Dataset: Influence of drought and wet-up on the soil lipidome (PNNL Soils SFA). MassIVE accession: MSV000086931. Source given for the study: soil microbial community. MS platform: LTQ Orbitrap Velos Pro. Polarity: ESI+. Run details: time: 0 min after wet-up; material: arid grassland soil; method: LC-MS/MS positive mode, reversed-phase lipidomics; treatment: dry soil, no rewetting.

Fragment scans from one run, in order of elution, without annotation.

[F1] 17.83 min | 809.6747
strong (>30%): 696.640 791.665
medium (5-30%): 707.590 728.683 773.644 792.708
weak (<5%): 184.040 749.651

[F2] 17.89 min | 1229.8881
strong (>30%): 1211.966 1229.887
medium (5-30%): 431.466 729.667 901.681 919.604 935.750 952.856 953.790 975.974 1085.085 1111.880 1112.960 1130.855 1170.012 1171.752 1194.010 1212.862

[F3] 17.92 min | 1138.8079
strong (>30%): 1138.810
medium (5-30%): 94.969 138.111 150.188 202.864 272.028 296.193 299.256 311.989 338.926 380.842 450.430 526.480 547.449 632.538 635.146 893.093 1067.786

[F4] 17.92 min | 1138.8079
strong (>30%): 643.442 661.422 1120.896
medium (5-30%): 592.373 625.408 1080.904
weak (<5%): 675.596

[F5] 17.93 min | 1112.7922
strong (>30%): 643.418 661.417 1094.913
medium (5-30%): 592.376 625.503 629.480 647.411
weak (<5%): 722.657

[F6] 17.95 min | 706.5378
strong (>30%): 183.985 689.560
medium (5-30%): 688.824

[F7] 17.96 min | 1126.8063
strong (>30%): 661.453
medium (5-30%): 643.536 1108.890

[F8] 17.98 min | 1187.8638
strong (>30%): 662.676 663.513 1129.949 1169.872
medium (5-30%): 467.348 661.379 664.622 743.714 787.638 834.203 839.874 846.882 881.437 905.499 969.961 979.711 1152.117 1170.735

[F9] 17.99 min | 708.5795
strong (>30%): 454.441 472.429
medium (5-30%): 184.061 185.045 689.656 690.680

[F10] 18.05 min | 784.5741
strong (>30%): 184.022
medium (5-30%): 185.006 186.021 766.705

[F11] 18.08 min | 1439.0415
strong (>30%): 1263.096 1264.098

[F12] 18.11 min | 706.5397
strong (>30%): 183.979 689.548
medium (5-30%): 429.331 687.884 688.844
weak (<5%): 551.661

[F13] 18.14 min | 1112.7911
strong (>30%): 643.411 661.421
medium (5-30%): 592.405 625.416 1094.808

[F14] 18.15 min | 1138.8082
strong (>30%): 643.466 661.478
medium (5-30%): 625.471 675.457 1120.899
weak (<5%): 592.497 973.800

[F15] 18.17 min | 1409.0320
strong (>30%): 1233.098 1234.069

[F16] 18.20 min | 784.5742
strong (>30%): 184.014
medium (5-30%): 185.006 186.020 594.754 766.686

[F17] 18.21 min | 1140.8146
strong (>30%): 644.437 645.457 661.422 662.460 663.448 1122.876
medium (5-30%): 626.520 643.425 676.503 975.809
weak (<5%): 592.429 677.504 957.916

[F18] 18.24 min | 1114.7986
strong (>30%): 644.427 645.403 661.418 662.417 663.436 1096.863
medium (5-30%): 593.375 643.466 931.800 949.859 1001.928 1046.809
weak (<5%): 626.426 1070.782 1079.069

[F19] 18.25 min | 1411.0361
strong (>30%): 1234.123 1235.073
medium (5-30%): 1233.346 1236.050

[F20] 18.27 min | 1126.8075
strong (>30%): 144.000 173.128 187.142 253.191 264.148 296.198 438.431 535.445 620.542 643.375 895.217
medium (5-30%): 90.974 186.879 260.840 337.114 362.367 445.284

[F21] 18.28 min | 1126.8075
strong (>30%): 643.424 661.448
medium (5-30%): 592.422 625.447 657.432 675.418 1108.868
weak (<5%): 961.887

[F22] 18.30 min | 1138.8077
strong (>30%): 643.453 661.424
medium (5-30%): 592.403 625.433 675.574 1120.941
weak (<5%): 973.818

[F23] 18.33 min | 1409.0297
strong (>30%): 1233.044 1234.040

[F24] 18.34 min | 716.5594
strong (>30%): 184.015 561.496 698.646
medium (5-30%): 554.555 575.541 697.639
weak (<5%): 680.736

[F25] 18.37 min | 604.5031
strong (>30%): 586.562
medium (5-30%): 265.199 266.228 321.345 375.289 376.329 544.531 545.577 568.556 569.637 585.675 587.527

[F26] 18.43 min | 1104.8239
strong (>30%): 609.448 627.445
medium (5-30%): 591.369 973.858 1086.840
weak (<5%): 558.414

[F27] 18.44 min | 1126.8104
strong (>30%): 643.432 661.457
medium (5-30%): 592.536 625.462 657.477 675.454 1013.811 1108.893
weak (<5%): 961.780 1082.947

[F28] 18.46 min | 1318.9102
strong (>30%): 1301.099
medium (5-30%): 275.162 688.556 737.776 774.718 823.178 842.507 887.870 937.541 977.845 994.249 998.023 1051.929 1069.821 1079.717 1274.986 1282.951 1302.067

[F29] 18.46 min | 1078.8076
strong (>30%): 609.445 627.429
medium (5-30%): 947.794 1060.879
weak (<5%): 558.384

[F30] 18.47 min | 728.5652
strong (>30%): 184.073
medium (5-30%): 551.501 569.511 587.521

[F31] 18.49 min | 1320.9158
strong (>30%): 1038.152 1303.104
medium (5-30%): 460.474 734.336 742.028 749.877 801.747 815.515 820.343 834.708 841.193 850.398 907.830 908.614 909.769 952.926 1286.466 1304.334

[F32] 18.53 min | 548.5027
strong (>30%): 530.504
medium (5-30%): 259.212 272.218 276.250 277.215 294.250 368.308 518.533
weak (<5%): 310.220

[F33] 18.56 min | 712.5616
strong (>30%): 531.578 532.561 549.574
medium (5-30%): 259.217 260.215 276.233 277.252 368.310 369.421 530.561 533.541 534.579 548.601 550.534 694.663
weak (<5%): 693.633

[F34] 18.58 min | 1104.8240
strong (>30%): 174.145 204.133 225.918 231.167 278.997 290.197 314.201 416.012 455.942 547.442 565.458 609.394 617.609 632.533 743.498 814.656 973.099 1045.523

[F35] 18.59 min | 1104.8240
strong (>30%): 609.467 627.432
medium (5-30%): 558.457 1086.873
weak (<5%): 591.382

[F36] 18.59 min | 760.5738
strong (>30%): 184.013
medium (5-30%): 184.998 186.009 741.745 742.716
weak (<5%): 702.667

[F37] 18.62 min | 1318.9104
strong (>30%): 848.003 915.597 1104.859 1282.985 1301.090
medium (5-30%): 498.260 499.387 661.737 897.974 1001.958 1015.139 1045.874 1047.638 1052.096 1198.060 1250.933 1266.006 1300.110

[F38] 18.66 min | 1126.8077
strong (>30%): 643.410 661.393
medium (5-30%): 592.377 625.385 1108.816

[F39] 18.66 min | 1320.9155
strong (>30%): 1302.458 1303.084
medium (5-30%): 606.537 693.744 726.382 745.855 766.433 797.479 907.820 919.841 934.498 1168.015 1247.868 1260.925 1262.884 1276.018 1284.902 1292.990

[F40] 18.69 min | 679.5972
strong (>30%): 338.230
medium (5-30%): 339.225 366.278 397.329 660.638 661.633
weak (<5%): 184.037 356.236 620.530

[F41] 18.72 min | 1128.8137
strong (>30%): 644.401 645.510 661.431 662.469 663.445 1110.838
medium (5-30%): 626.421 643.422 657.430 659.477 675.623 676.473 677.518
weak (<5%): 593.463 658.389 962.967 963.861

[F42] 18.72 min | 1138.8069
strong (>30%): 643.411 661.408
medium (5-30%): 592.348 625.362 1120.828
weak (<5%): 973.945

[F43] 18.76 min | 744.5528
strong (>30%): 183.988 575.517 726.646
medium (5-30%): 565.518 582.566 708.727 725.641 727.603
weak (<5%): 547.546 685.679 686.570 709.748

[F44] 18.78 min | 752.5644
strong (>30%): 184.073 752.566
medium (5-30%): 104.107
weak (<5%): 166.063 466.327 514.327

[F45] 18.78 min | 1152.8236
strong (>30%): 657.456 661.448 675.475 1134.892
medium (5-30%): 639.438 643.474
weak (<5%): 606.526 987.888

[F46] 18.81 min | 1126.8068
strong (>30%): 643.375 661.364 675.383
medium (5-30%): 625.375 657.452 1108.953

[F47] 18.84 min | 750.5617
strong (>30%): 636.742 637.599 732.762
medium (5-30%): 245.221 506.508 619.642 715.712 731.890 733.704
weak (<5%): 246.236 358.251 505.567 618.649 708.777 722.761

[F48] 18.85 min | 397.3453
strong (>30%): 261.191
medium (5-30%): 135.072 149.133 161.060 163.081 175.068 177.127 191.201 205.160 271.193 339.277 379.354 397.342
weak (<5%): 189.086 275.279

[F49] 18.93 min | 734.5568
strong (>30%): 184.003
medium (5-30%): 185.001 474.418 536.519 554.511 572.538
weak (<5%): 556.545 716.658

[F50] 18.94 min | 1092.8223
strong (>30%): 609.418 627.424
medium (5-30%): 641.510 961.814 1074.831 1092.818
weak (<5%): 558.366 591.495

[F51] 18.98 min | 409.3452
strong (>30%): 189.075 269.135 271.185 273.191 325.173 391.306
medium (5-30%): 133.102 149.099 172.998 175.164 203.098 217.104 229.140 253.232 255.153 307.252 311.261 351.321

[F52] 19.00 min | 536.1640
strong (>30%): 281.051 299.061 415.036
medium (5-30%): 147.065 149.045 221.084 223.063 326.965 341.017 344.976 359.028

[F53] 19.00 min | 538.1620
strong (>30%): 147.065 149.045 281.051 282.051 283.048 299.061 301.058 417.034
medium (5-30%): 149.062 151.041 221.084 223.066 300.062 328.962 343.015 346.973 415.035 416.036

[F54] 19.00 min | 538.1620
strong (>30%): 505.156 521.175
medium (5-30%): 281.046 282.056 283.029 504.149 520.469

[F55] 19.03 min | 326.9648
strong (>30%): 271.299 308.232 309.119
medium (5-30%): 123.012 147.087 149.062 155.021 159.069 213.150 234.815 243.252 245.215 253.251 285.049 298.304

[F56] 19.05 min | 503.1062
strong (>30%): 147.065 149.045 281.050 299.061 326.965 415.035
medium (5-30%): 221.084 341.017 344.976 359.028
weak (<5%): 239.094

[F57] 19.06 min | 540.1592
strong (>30%): 283.048 284.048 285.045 301.058 419.031
medium (5-30%): 147.065 149.044 149.062 151.041 223.080 281.050 282.051 302.058 303.055 330.960 343.014 417.033 418.033

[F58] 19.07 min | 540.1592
strong (>30%): 507.158 523.151
medium (5-30%): 283.011 285.029 522.344
weak (<5%): 284.032

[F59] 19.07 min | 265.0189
strong (>30%): 247.270
medium (5-30%): 99.106 111.102 185.921 191.245 207.181 219.145 221.197 222.180
weak (<5%): 254.882

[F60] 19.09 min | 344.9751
strong (>30%): 327.211
medium (5-30%): 171.153 201.216 203.044 205.240 235.125 242.071 264.153 285.191 289.150 329.172
